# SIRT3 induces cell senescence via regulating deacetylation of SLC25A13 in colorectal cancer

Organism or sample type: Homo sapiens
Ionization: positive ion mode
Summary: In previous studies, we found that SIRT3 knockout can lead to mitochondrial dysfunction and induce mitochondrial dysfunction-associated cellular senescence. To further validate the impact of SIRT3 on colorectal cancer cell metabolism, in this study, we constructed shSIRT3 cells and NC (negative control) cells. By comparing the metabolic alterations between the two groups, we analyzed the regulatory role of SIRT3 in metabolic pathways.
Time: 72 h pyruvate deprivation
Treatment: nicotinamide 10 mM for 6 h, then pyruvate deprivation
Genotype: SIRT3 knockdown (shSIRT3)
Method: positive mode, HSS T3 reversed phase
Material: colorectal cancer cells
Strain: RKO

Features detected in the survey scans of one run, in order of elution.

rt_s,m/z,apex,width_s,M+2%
137,126.0545,2.0e6,5,-
137,426.0883,5.5e5,6,-
137,297.0811,3.2e5,13,-
137,160.1325,3.2e5,10,-
138,81.0702,5.0e6,5,-
138,97.0284,2.3e6,36,-
138,189.0861,1.0e6,5,-
138,229.9610,5.6e5,6,-
138,158.1168,5.6e5,8,-
138,200.9712,5.1e5,16,-
138,141.0652,4.0e5,10,-
138,230.9688,3.7e5,4,-
138,155.0808,3.3e5,19,-
138,369.0052,3.1e5,6,-
139,347.0232,5.1e6,8,-
139,132.0762,5.0e6,5,-
139,211.0677,1.1e6,5,-
139,649.0751,1.0e6,7,-
139,269.0730,9.9e5,8,-
139,630.0669,7.5e5,16,-
139,222.1113,6.7e5,16,-
139,654.1046,5.9e5,9,-
139,413.5870,4.0e5,9,-
139,362.0648,3.9e5,10,-
139,290.1328,3.7e5,11,-
139,362.9968,3.5e5,9,-
140,632.1233,3.3e6,10,7
140,115.0500,1.7e6,266,-
140,149.0455,1.1e6,16,-
140,671.0568,6.4e5,7,-
140,202.0699,4.7e5,9,-
140,307.9156,3.8e5,7,-
140,126.0909,3.8e5,15,-
140,310.1110,3.6e5,11,-
141,90.0551,3.5e6,6,-
141,247.0912,1.6e6,8,-
141,109.0283,8.3e5,224,-
141,470.1412,5.2e5,8,-
141,143.1060,5.0e5,15,-
141,277.1017,4.1e5,14,-
141,151.0958,3.8e5,10,-
141,469.0988,3.7e5,4,-
141,181.9500,3.5e5,7,-
141,170.0415,3.0e5,11,-
142,98.9842,5.4e6,12,-
142,331.0745,1.3e6,22,-
142,138.0543,1.1e6,14,-
142,150.0379,1.0e6,17,-
142,85.0109,1.0e6,14,-
142,155.0444,8.7e5,10,-
142,146.0805,8.5e5,62,-
142,454.0832,4.8e5,9,-
142,129.0541,1.2e6,16,-
142,232.1167,1.1e6,12,-
142,140.0700,8.0e5,49,-
142,131.0156,5.7e5,11,-
142,102.0372,4.8e5,8,-
142,120.9805,4.3e5,11,-
142,484.2738,4.1e5,14,-
142,186.1116,3.7e5,9,-
142,302.0985,3.6e5,7,-
143,267.0573,2.1e6,11,-
143,428.0344,2.0e6,14,-
143,209.0546,1.6e6,10,-
143,130.0470,6.7e5,6,-
143,144.1012,6.7e5,28,-
143,225.1303,6.4e5,19,-
143,227.1014,4.5e5,14,-
143,188.0908,3.6e5,12,-
143,352.0528,3.3e5,14,-
143,191.0440,3.3e5,4,-
143,103.0501,3.2e5,5,-
144,250.1271,3.3e6,15,-
144,280.1375,7.3e5,10,-
144,91.0391,6.3e5,15,-
144,179.0442,6.3e5,7,-
145,152.0311,3.4e6,9,-
145,206.1013,3.2e6,21,-
145,259.0912,1.1e6,7,-
145,332.0667,4.7e5,13,-
146,168.0647,3.2e6,9,-
146,139.1111,4.9e5,18,-
146,131.0698,3.7e5,16,-
147,102.0549,3.8e6,22,-
147,242.6408,6.7e5,12,-
147,360.0812,5.0e5,9,-
147,159.0644,3.5e5,15,-
148,176.0909,1.7e6,16,-
148,100.0757,1.7e6,273,-
148,251.0681,1.5e6,7,-
148,113.0231,9.6e5,369,-
148,140.0698,8.2e5,7,-
148,172.0959,5.0e5,26,-
148,396.9769,3.9e5,7,-
148,139.0859,3.4e5,10,-
148,230.0647,3.3e5,6,-
149,440.1309,2.1e6,26,-
149,346.0455,1.2e6,14,-
149,373.1024,9.2e5,23,-
149,645.1806,8.0e5,6,-
149,308.1287,4.7e5,9,-
150,308.0654,1.8e6,12,-
150,300.1188,4.3e5,10,-
150,735.1144,4.0e5,8,-
150,118.9671,3.4e5,11,-
150,81.0701,4.9e6,11,-
150,361.1803,1.4e6,6,-
150,245.0577,1.2e6,9,-
150,84.0431,1.1e6,5,-
150,551.1727,4.7e5,8,-
150,282.0992,4.7e5,10,-
150,88.0217,4.6e5,7,-
150,166.0855,3.5e5,13,-
151,233.0578,4.9e6,9,-
151,76.0219,3.8e6,9,-
151,162.0209,2.6e6,7,-
151,130.0858,2.0e6,404,-
151,88.0759,2.0e6,39,-
151,291.0626,1.9e6,7,-
151,76.0206,1.6e6,9,-
151,77.0217,1.3e6,9,-
151,142.0313,1.1e6,8,-
151,97.0397,6.1e5,5,-
151,116.0162,5.9e5,8,-
151,211.2045,4.8e5,6,-
151,669.0876,4.8e5,7,-
151,144.0366,3.3e5,8,-
151,215.1015,3.2e5,12,-
152,637.1533,1.1e6,13,-
152,243.1328,9.1e5,9,-
152,655.1502,7.7e5,10,-
152,290.0794,7.7e5,10,-
152,922.2512,5.3e5,4,-
152,668.0814,4.9e5,7,-
152,631.1384,4.0e5,6,-
152,174.1116,4.0e5,19,-
153,96.0444,2.4e6,5,-
153,361.0005,6.7e5,9,-
153,444.1269,5.2e5,4,-
154,215.1379,3.6e5,13,-
154,144.0470,3.3e5,4,-
155,81.0701,4.5e6,4,-
155,380.1291,9.9e5,9,-
155,338.0728,7.6e5,5,-
155,91.0391,6.9e5,28,-
155,362.0840,4.5e5,9,-
156,221.0578,6.6e5,6,-
156,347.0232,4.7e5,9,-
156,244.1280,4.6e5,6,-
156,250.0366,4.4e5,12,-
156,338.0633,3.5e5,4,-
157,80.0497,5.1e6,10,-
157,96.0444,3.5e6,6,-
157,79.0417,1.3e6,8,-
157,95.0856,1.3e6,79,-
157,78.0340,7.1e5,7,-
157,310.0754,6.2e5,8,-
157,131.9738,4.7e5,14,-
157,187.1068,4.2e5,10,-
157,281.2460,3.5e5,6,-
158,118.0860,4.0e6,4,-
158,85.0650,1.4e6,93,-
158,129.0541,1.2e6,17,-
158,128.1066,7.6e5,77,-
158,269.2096,4.0e5,5,-
158,105.0447,3.8e5,7,-
158,138.0422,5.2e6,5,-
158,103.0389,2.7e6,8,-
158,174.0378,8.0e5,10,-
158,96.8411,6.5e5,9,-
158,149.0815,5.9e5,13,-
158,97.0076,3.2e5,9,-
159,98.9842,3.4e6,27,-
159,288.0936,1.1e6,14,-
159,123.1001,9.6e5,9,-
159,406.1434,5.9e5,6,-
159,245.0755,5.4e5,12,-
159,93.0700,5.2e5,16,-
159,90.5260,4.8e5,7,-
159,155.1058,4.5e5,9,-
159,125.0705,3.9e5,12,-
159,95.0604,3.5e5,9,-
160,87.0806,2.8e6,94,-
160,114.0731,9.1e5,40,-
160,79.0182,5.9e5,5,-
160,391.2819,5.1e5,16,-
160,146.9607,4.3e5,16,-
160,164.0333,3.2e5,5,-
161,178.0854,4.1e5,15,-
162,136.9932,1.3e6,6,-
162,695.1282,4.0e5,8,-
162,175.1068,3.2e5,4,-
163,364.1342,2.6e6,9,-
163,461.0791,8.5e5,21,-
163,137.0348,6.2e5,10,-
163,140.0697,6.0e5,5,-
163,130.9660,4.6e5,27,-
163,145.1217,4.2e5,15,-
164,137.0495,3.3e6,12,-
164,85.0843,2.0e6,76,-
164,137.0384,1.8e6,15,-
164,228.0966,1.4e6,9,-
164,370.0501,6.0e5,12,-
164,151.0745,3.2e5,7,-
164,169.0487,3.0e5,9,-
165,103.0389,2.7e6,4,-
165,135.0798,5.4e5,7,-
165,955.1453,3.1e5,5,-
166,520.0970,1.7e6,19,-
166,123.0801,3.4e5,17,-
166,189.1112,3.1e5,14,-
166,118.0860,4.1e6,10,-
166,143.0332,2.7e6,59,-
166,108.0443,1.3e6,10,-
166,142.0857,6.7e5,15,-
166,219.0964,6.5e5,11,-
166,140.0696,6.1e5,5,-
166,141.0539,5.0e5,18,-
166,190.1065,3.8e5,8,-
167,112.0391,8.9e5,78,-
167,197.0910,4.3e5,9,-
167,252.1077,3.5e5,9,-
167,167.0808,3.4e5,21,-
167,101.0345,3.2e5,4,-
168,119.0350,2.1e6,15,-
168,243.0963,1.5e6,7,-
168,113.0594,9.0e5,50,-
168,94.0400,6.5e5,15,-
168,192.0857,6.1e5,14,-
168,311.0884,5.3e5,4,-
168,96.8411,5.2e5,8,-
168,444.1272,5.2e5,5,-
168,277.1015,4.7e5,9,-
168,135.0435,3.6e5,11,-
169,110.0347,1.8e6,12,-
169,137.0360,1.3e6,12,-
169,100.0838,8.6e5,52,-
170,148.0962,3.8e5,17,-
171,234.0960,3.3e6,14,-
171,85.0286,2.7e6,20,-
171,126.0545,2.2e6,60,-
171,308.0822,1.4e6,5,-
171,424.0995,1.3e6,29,-
171,195.1217,4.1e5,15,-
171,79.0182,4.0e5,16,-
171,174.0753,3.8e5,19,-
171,371.1110,3.3e5,8,-
172,107.0854,1.1e6,130,-
172,122.0598,8.2e5,27,-
172,143.0695,5.5e5,15,-
172,139.0746,4.4e5,26,-
172,129.0178,3.7e5,9,-
173,103.0389,3.0e6,8,-
173,113.9634,1.5e6,52,-
173,118.9424,8.0e5,23,-
173,140.0698,7.1e5,15,-
173,151.1111,3.1e5,19,-
174,102.0913,3.8e6,71,-
174,915.1662,6.6e5,20,-
174,88.0231,3.3e5,7,-
174,110.0347,2.2e6,7,-
174,281.9667,6.1e5,17,-
174,200.9713,5.7e5,13,-
174,99.5312,4.3e5,11,-
174,229.1535,3.6e5,13,-
174,662.0011,3.5e5,8,-
175,101.0961,4.5e6,88,-
175,175.0008,3.8e6,32,-
175,103.0389,2.6e6,4,-
175,311.0383,1.0e6,29,-
175,296.0614,3.5e5,30,-
175,223.9873,3.3e5,7,-
175,153.0650,3.1e5,6,-
176,108.0443,1.2e6,9,-
176,95.0492,1.1e6,93,-
176,176.9711,5.9e5,28,-
176,158.1533,4.6e5,15,-
176,631.0701,4.2e5,5,-
176,250.1035,3.3e5,6,-
177,320.0893,1.7e6,22,-
177,140.0333,3.2e5,11,-
177,211.2047,3.2e5,4,-
177,117.0737,3.1e5,7,-
177,213.1223,3.1e5,11,-
178,224.0766,2.2e6,28,-
178,162.0577,8.2e5,8,-
178,420.1159,4.6e5,6,-
179,110.0347,2.6e6,4,-
179,371.9990,4.7e5,13,-
180,103.0389,2.9e6,9,-
180,255.2305,1.2e6,390,-
180,269.1593,4.4e5,6,-
180,331.2823,3.4e5,7,-
181,124.0582,2.1e6,14,-
181,253.9718,1.0e6,25,-
182,233.1120,2.0e6,16,-
182,236.9693,7.1e5,23,-
182,373.0067,4.6e5,11,-
182,235.0994,3.9e5,7,-
182,445.0844,3.4e5,12,-
182,137.0978,3.0e6,5,-
182,182.1027,2.1e6,32,-
182,273.0981,5.3e5,8,-
182,143.0808,3.9e5,18,-
183,266.0869,4.5e6,8,-
183,229.9735,4.9e5,8,-
183,155.0556,4.0e5,7,-
184,119.0349,5.1e6,14,-
184,110.0347,4.2e6,5,-
184,744.1228,3.6e6,14,-
184,274.0796,2.0e6,13,-
184,94.0400,1.2e6,13,-
184,541.0449,6.7e5,10,-
184,362.9781,4.3e5,9,-
185,96.8411,8.7e5,5,-
185,246.9759,4.3e5,5,-
186,208.0627,1.7e6,27,-
186,90.0915,1.0e6,24,-
186,390.0094,5.7e5,11,-
186,127.0748,5.5e5,10,-
186,136.0375,4.6e5,18,-
186,797.0334,4.2e5,7,-
187,87.0443,2.4e6,350,-
187,137.0960,2.3e6,4,-
187,172.0595,2.3e6,9,-
187,111.0439,1.1e6,388,-
187,162.0754,9.7e5,23,-
187,194.1167,7.7e5,66,-
187,500.1010,5.5e5,7,-
187,798.0391,4.1e5,11,-
187,360.1143,4.0e5,19,-
187,144.0366,3.6e5,5,-
188,206.0648,1.4e6,8,-
188,129.0542,1.3e6,321,-
188,265.1104,6.5e5,12,-
188,290.1330,6.2e5,9,-
188,141.0651,3.4e5,15,-
189,258.1071,3.8e6,9,-
189,171.1007,3.6e5,27,-
189,189.1225,3.1e5,7,-
190,126.0658,2.3e6,12,-
190,97.0648,9.7e5,350,-
191,102.0549,3.5e6,4,-
191,86.0602,2.4e6,51,-
191,99.0441,2.0e6,6,-
191,138.0540,1.9e6,36,-
191,88.0759,1.8e6,21,-
191,248.1480,9.4e5,9,-
191,131.0698,4.6e5,18,-
191,190.1064,3.3e5,12,-
192,152.0559,3.9e6,6,-
192,386.0450,4.6e5,14,-
192,124.0753,4.1e5,22,-
193,152.0699,2.3e6,11,-
193,90.9478,2.2e6,90,-
193,177.9915,3.4e5,11,-
193,371.6024,3.4e5,16,-
194,124.0389,2.0e6,44,-
194,171.1483,1.6e6,20,-
194,215.0801,8.8e5,7,-
194,114.0911,7.2e5,298,-
194,134.0594,5.8e5,8,-
194,215.1379,3.1e5,42,-
194,125.9858,3.0e5,26,-
195,140.0699,8.3e5,17,-
195,138.0656,4.6e5,10,-
195,219.1329,4.2e5,8,-
196,156.0760,2.3e6,9,-
196,298.0939,1.4e6,24,-
196,282.0992,4.6e5,15,-
196,185.0913,3.2e5,11,-
197,132.0957,8.8e5,6,-
197,971.1413,6.1e5,11,-
197,129.0905,3.4e5,20,-
198,132.0962,1.0e6,5,-
198,280.0834,7.4e5,20,-
198,227.1013,6.6e5,10,-
198,260.1955,3.6e5,8,-
198,99.5311,3.4e5,20,-
198,99.0441,2.3e6,13,-
198,132.1055,6.7e5,4,-
198,437.1312,5.4e5,32,-
198,265.2512,4.1e5,15,-
199,81.0702,5.5e6,34,-
199,151.0747,3.2e5,12,-
200,87.1000,3.7e6,3,-
200,167.0690,5.8e5,10,-
200,302.1092,4.9e5,13,-
200,344.0892,3.8e5,11,-
200,218.9576,3.4e5,7,-
201,102.0549,3.3e6,11,-
201,136.0751,3.3e6,4,-
201,144.0648,2.8e6,113,-
201,662.0021,7.1e5,36,-
201,322.0751,3.1e5,13,-
202,309.0466,4.1e5,9,-
202,187.0785,3.3e5,15,-
203,101.0961,4.2e6,18,-
203,102.0913,3.4e6,4,-
203,87.0806,2.5e6,24,-
